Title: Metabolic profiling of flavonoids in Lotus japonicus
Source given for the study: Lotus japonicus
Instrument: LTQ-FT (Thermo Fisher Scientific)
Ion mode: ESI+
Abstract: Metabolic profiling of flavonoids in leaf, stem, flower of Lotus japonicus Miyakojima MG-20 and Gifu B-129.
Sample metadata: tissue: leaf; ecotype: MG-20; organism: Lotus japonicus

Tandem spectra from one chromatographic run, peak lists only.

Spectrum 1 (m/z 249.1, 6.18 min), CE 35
* 101.0 -> 49
* 115.0 -> 348
* 117.1 -> 126
* 173.0 -> 999
* 174.1 -> 48
* 175.0 -> 76
* 231.1 -> 83

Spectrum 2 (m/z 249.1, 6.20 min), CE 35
* 101.1 -> 55
* 115.1 -> 298
* 117.1 -> 104
* 173.0 -> 999
* 174.4 -> 26
* 175.1 -> 58
* 231.0 -> 85

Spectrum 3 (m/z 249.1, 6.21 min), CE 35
* 101.0 -> 63
* 115.0 -> 293
* 117.0 -> 112
* 173.0 -> 999
* 174.0 -> 42
* 175.0 -> 53
* 230.9 -> 109

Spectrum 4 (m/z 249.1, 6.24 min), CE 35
* 101.1 -> 51
* 115.0 -> 282
* 117.1 -> 128
* 173.0 -> 999
* 174.0 -> 32
* 174.9 -> 59
* 231.0 -> 121

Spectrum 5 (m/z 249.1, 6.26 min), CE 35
* 101.1 -> 65
* 115.0 -> 313
* 117.1 -> 124
* 173.0 -> 999
* 174.0 -> 53
* 174.9 -> 68
* 213.1 -> 21
* 230.9 -> 124

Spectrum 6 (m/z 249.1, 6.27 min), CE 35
* 101.0 -> 67
* 115.0 -> 317
* 117.1 -> 111
* 173.0 -> 999
* 174.1 -> 43
* 175.0 -> 63
* 231.1 -> 143

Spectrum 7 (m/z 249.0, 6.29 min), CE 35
* 101.0 -> 66
* 115.1 -> 300
* 117.1 -> 117
* 173.0 -> 999
* 174.0 -> 26
* 174.9 -> 82
* 231.0 -> 144

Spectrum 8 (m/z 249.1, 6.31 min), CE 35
* 101.0 -> 72
* 115.0 -> 317
* 117.0 -> 99
* 173.0 -> 999
* 174.1 -> 44
* 175.0 -> 51
* 231.1 -> 85

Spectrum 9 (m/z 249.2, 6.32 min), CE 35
* 101.1 -> 62
* 115.0 -> 341
* 117.1 -> 122
* 173.0 -> 999
* 174.0 -> 48
* 175.0 -> 66
* 231.0 -> 112

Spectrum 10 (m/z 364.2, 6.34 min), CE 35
* 185.0 -> 21
* 268.2 -> 165
* 269.3 -> 25
* 310.2 -> 38
* 328.1 -> 437
* 329.2 -> 68
* 346.1 -> 999
* 347.2 -> 127

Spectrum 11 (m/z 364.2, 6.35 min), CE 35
* 185.0 -> 22
* 268.2 -> 184
* 269.2 -> 27
* 310.1 -> 46
* 328.2 -> 516
* 329.2 -> 81
* 346.2 -> 999
* 347.3 -> 161

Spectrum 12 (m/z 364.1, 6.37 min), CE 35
* 185.2 -> 27
* 268.2 -> 159
* 269.2 -> 32
* 310.2 -> 43
* 328.1 -> 450
* 329.1 -> 59
* 346.2 -> 999
* 347.2 -> 143

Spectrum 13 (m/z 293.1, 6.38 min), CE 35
* 101.2 -> 192
* 115.1 -> 214
* 163.1 -> 182
* 177.1 -> 999
* 190.8 -> 716
* 194.9 -> 603
* 196.3 -> 499
* 201.5 -> 498
* 203.0 -> 387
* 213.4 -> 161
* 218.2 -> 207
* 233.1 -> 456
* 237.2 -> 238
* 238.9 -> 162
* 244.2 -> 255
* 246.9 -> 657
* 248.1 -> 424
* 249.3 -> 231
* 249.9 -> 156
* 252.1 -> 830
* 253.0 -> 501
* 261.6 -> 169
* 262.8 -> 279
* 269.7 -> 223
* 272.1 -> 253
* 276.2 -> 319
* 282.3 -> 230
* 283.7 -> 166

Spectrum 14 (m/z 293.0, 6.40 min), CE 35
* 117.0 -> 127
* 131.1 -> 200
* 163.0 -> 126
* 177.2 -> 416
* 191.1 -> 185
* 194.9 -> 744
* 200.2 -> 189
* 201.1 -> 192
* 203.2 -> 522
* 216.9 -> 347
* 218.1 -> 303
* 221.4 -> 217
* 224.1 -> 217
* 233.0 -> 221
* 247.0 -> 999
* 249.1 -> 511
* 250.2 -> 151
* 251.1 -> 791
* 252.0 -> 832
* 253.0 -> 226
* 263.1 -> 127
* 274.1 -> 550
* 275.0 -> 320
* 276.3 -> 366
* 278.2 -> 310
* 281.3 -> 223
* 283.0 -> 846
* 284.0 -> 220

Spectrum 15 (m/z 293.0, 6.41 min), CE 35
* 116.1 -> 717
* 134.1 -> 323
* 141.0 -> 330
* 173.0 -> 841
* 177.0 -> 999
* 185.2 -> 283
* 193.1 -> 473
* 203.0 -> 258
* 213.0 -> 410
* 217.1 -> 708
* 222.3 -> 313
* 223.9 -> 611
* 232.1 -> 351
* 233.0 -> 386
* 237.8 -> 396
* 246.3 -> 385
* 249.0 -> 574
* 251.1 -> 748
* 252.1 -> 843
* 256.7 -> 384
* 262.1 -> 403
* 268.9 -> 247
* 273.5 -> 366
* 274.3 -> 435
* 275.3 -> 367
* 276.0 -> 456
* 280.7 -> 407
* 282.8 -> 364

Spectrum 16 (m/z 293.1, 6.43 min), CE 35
* 116.1 -> 999
* 118.2 -> 113
* 131.1 -> 176
* 177.2 -> 817
* 191.0 -> 117
* 194.8 -> 114
* 200.2 -> 195
* 201.9 -> 251
* 203.1 -> 214
* 205.0 -> 132
* 213.1 -> 295
* 216.9 -> 151
* 219.3 -> 150
* 229.0 -> 179
* 231.1 -> 337
* 233.0 -> 166
* 234.2 -> 120
* 237.1 -> 115
* 246.1 -> 260
* 246.9 -> 405
* 248.2 -> 254
* 249.1 -> 255
* 250.9 -> 249
* 252.2 -> 489
* 274.1 -> 248
* 275.2 -> 579
* 276.2 -> 150
* 283.2 -> 319

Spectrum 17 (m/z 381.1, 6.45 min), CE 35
* 201.0 -> 78
* 219.1 -> 74
* 312.0 -> 999
* 313.0 -> 160
* 314.1 -> 102
* 335.0 -> 23

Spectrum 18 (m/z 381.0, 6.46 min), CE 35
* 201.0 -> 107
* 219.0 -> 103
* 312.0 -> 999
* 313.0 -> 112
* 314.0 -> 122

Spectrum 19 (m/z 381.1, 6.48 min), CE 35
* 201.1 -> 134
* 219.0 -> 108
* 311.9 -> 999
* 313.0 -> 147
* 314.0 -> 41

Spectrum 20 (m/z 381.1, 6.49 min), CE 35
* 133.2 -> 24
* 201.1 -> 104
* 219.2 -> 180
* 312.0 -> 999
* 313.1 -> 164
* 314.1 -> 77

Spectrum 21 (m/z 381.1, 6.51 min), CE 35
* 201.0 -> 138
* 219.1 -> 180
* 311.0 -> 26
* 312.0 -> 999
* 313.1 -> 194
* 314.0 -> 60
* 363.1 -> 24
* 371.1 -> 35

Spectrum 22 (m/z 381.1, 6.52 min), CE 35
* 201.0 -> 134
* 219.0 -> 163
* 312.0 -> 999
* 313.2 -> 124
* 313.9 -> 87

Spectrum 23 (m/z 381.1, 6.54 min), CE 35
* 201.1 -> 148
* 219.1 -> 136
* 285.1 -> 26
* 312.0 -> 999
* 313.0 -> 151
* 314.0 -> 144

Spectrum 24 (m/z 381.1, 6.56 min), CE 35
* 201.0 -> 103
* 219.0 -> 87
* 301.8 -> 50
* 311.9 -> 999
* 313.0 -> 63
* 314.0 -> 114

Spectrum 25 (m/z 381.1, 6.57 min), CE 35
* 201.1 -> 87
* 219.0 -> 73
* 301.7 -> 30
* 311.9 -> 999
* 313.0 -> 169
* 314.0 -> 109

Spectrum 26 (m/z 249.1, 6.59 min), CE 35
* 101.1 -> 57
* 115.0 -> 310
* 117.1 -> 116
* 173.0 -> 999
* 174.4 -> 58
* 175.2 -> 40
* 229.1 -> 20
* 231.0 -> 70

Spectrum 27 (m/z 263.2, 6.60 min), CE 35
* 185.1 -> 835
* 186.1 -> 75
* 227.1 -> 21
* 245.1 -> 999
* 246.2 -> 105

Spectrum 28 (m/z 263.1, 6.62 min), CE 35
* 185.1 -> 785
* 186.2 -> 57
* 245.1 -> 999
* 246.1 -> 91

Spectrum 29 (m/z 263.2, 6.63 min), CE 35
* 185.1 -> 908
* 186.1 -> 59
* 227.1 -> 24
* 245.1 -> 999
* 246.2 -> 118

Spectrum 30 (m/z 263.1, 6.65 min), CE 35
* 185.1 -> 848
* 186.2 -> 70
* 227.1 -> 21
* 245.1 -> 999
* 246.1 -> 98

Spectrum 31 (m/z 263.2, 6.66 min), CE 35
* 185.1 -> 767
* 186.2 -> 82
* 245.1 -> 999
* 246.1 -> 82

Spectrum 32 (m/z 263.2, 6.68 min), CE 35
* 185.1 -> 890
* 186.2 -> 67
* 245.1 -> 999
* 246.2 -> 100

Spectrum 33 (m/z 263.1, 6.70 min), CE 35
* 185.1 -> 834
* 186.1 -> 51
* 227.0 -> 33
* 245.0 -> 999
* 246.2 -> 107

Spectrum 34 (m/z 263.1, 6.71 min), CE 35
* 185.1 -> 739
* 186.2 -> 72
* 245.1 -> 999
* 246.1 -> 87

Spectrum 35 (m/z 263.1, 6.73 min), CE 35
* 185.1 -> 847
* 186.2 -> 66
* 245.1 -> 999
* 246.1 -> 110

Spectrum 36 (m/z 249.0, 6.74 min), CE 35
* 101.1 -> 50
* 115.0 -> 299
* 117.0 -> 118
* 173.1 -> 999
* 174.2 -> 26
* 175.1 -> 45
* 230.3 -> 40
* 231.1 -> 73
* 240.1 -> 33

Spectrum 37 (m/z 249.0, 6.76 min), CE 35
* 101.1 -> 62
* 115.0 -> 275
* 117.0 -> 124
* 173.0 -> 999
* 174.1 -> 23
* 175.0 -> 67
* 230.0 -> 26
* 231.0 -> 90
* 240.1 -> 39

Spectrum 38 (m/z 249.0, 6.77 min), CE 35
* 101.0 -> 49
* 115.0 -> 340
* 117.0 -> 114
* 173.0 -> 999
* 174.6 -> 52
* 175.3 -> 47
* 228.9 -> 21
* 230.2 -> 40
* 231.0 -> 77
* 240.1 -> 30

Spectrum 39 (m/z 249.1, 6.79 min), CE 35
* 101.1 -> 70
* 115.0 -> 333
* 117.1 -> 117
* 133.0 -> 21
* 173.0 -> 999
* 174.3 -> 42
* 175.1 -> 55
* 228.1 -> 32
* 229.0 -> 38
* 230.9 -> 100
* 240.3 -> 36

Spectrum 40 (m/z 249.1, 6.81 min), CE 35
* 100.9 -> 54
* 115.0 -> 299
* 116.3 -> 27
* 117.1 -> 105
* 173.0 -> 999
* 174.1 -> 38
* 175.0 -> 62
* 228.1 -> 21
* 229.1 -> 34
* 230.2 -> 21
* 231.1 -> 87

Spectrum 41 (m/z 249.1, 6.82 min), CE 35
* 101.2 -> 52
* 115.0 -> 359
* 116.9 -> 152
* 133.1 -> 21
* 173.0 -> 999
* 174.0 -> 36
* 175.0 -> 80
* 229.1 -> 39
* 230.3 -> 30
* 231.2 -> 73

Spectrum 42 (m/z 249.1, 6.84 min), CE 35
* 101.0 -> 43
* 114.5 -> 46
* 115.1 -> 270
* 117.2 -> 113
* 173.0 -> 999
* 174.2 -> 49
* 175.1 -> 48
* 228.2 -> 23
* 229.0 -> 42
* 230.2 -> 22
* 231.1 -> 71

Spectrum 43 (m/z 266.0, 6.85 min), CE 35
* 219.0 -> 34
* 247.0 -> 57
* 249.0 -> 999
* 257.2 -> 20

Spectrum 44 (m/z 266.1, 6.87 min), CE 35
* 247.1 -> 30
* 249.1 -> 999

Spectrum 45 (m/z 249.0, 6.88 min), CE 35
* 101.0 -> 64
* 115.0 -> 301
* 117.1 -> 105
* 133.0 -> 26
* 173.0 -> 999
* 174.2 -> 25
* 175.1 -> 62
* 228.0 -> 35
* 229.1 -> 35
* 230.3 -> 20
* 231.1 -> 61

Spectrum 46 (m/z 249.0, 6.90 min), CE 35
* 101.0 -> 63
* 115.0 -> 304
* 116.9 -> 131
* 173.0 -> 999
* 174.6 -> 44
* 175.2 -> 50
* 228.2 -> 50
* 229.2 -> 33
* 231.1 -> 80

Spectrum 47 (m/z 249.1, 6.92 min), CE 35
* 101.0 -> 58
* 115.0 -> 308
* 117.1 -> 119
* 173.0 -> 999
* 174.2 -> 52
* 175.0 -> 45
* 228.0 -> 65
* 229.1 -> 46
* 230.2 -> 23
* 231.1 -> 79

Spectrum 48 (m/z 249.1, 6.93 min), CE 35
* 101.0 -> 44
* 115.0 -> 297
* 117.1 -> 106
* 173.0 -> 999
* 174.0 -> 35
* 175.1 -> 68
* 228.1 -> 70
* 229.1 -> 37
* 231.0 -> 98

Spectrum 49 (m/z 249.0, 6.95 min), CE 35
* 101.1 -> 57
* 115.0 -> 321
* 117.1 -> 109
* 133.1 -> 27
* 173.0 -> 999
* 174.0 -> 26
* 174.9 -> 74
* 228.0 -> 72
* 228.8 -> 51
* 230.3 -> 35
* 231.1 -> 109
* 236.9 -> 21
* 239.9 -> 33

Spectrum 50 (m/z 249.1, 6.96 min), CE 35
* 101.1 -> 55
* 115.0 -> 285
* 117.1 -> 86
* 173.0 -> 999
* 174.0 -> 34
* 175.0 -> 50
* 228.1 -> 57
* 229.1 -> 47
* 231.1 -> 97
* 240.2 -> 28

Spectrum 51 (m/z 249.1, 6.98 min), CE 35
* 101.0 -> 63
* 115.0 -> 308
* 117.0 -> 96
* 173.0 -> 999
* 174.0 -> 48
* 175.0 -> 83
* 228.0 -> 104
* 229.0 -> 26
* 230.2 -> 25
* 231.2 -> 86
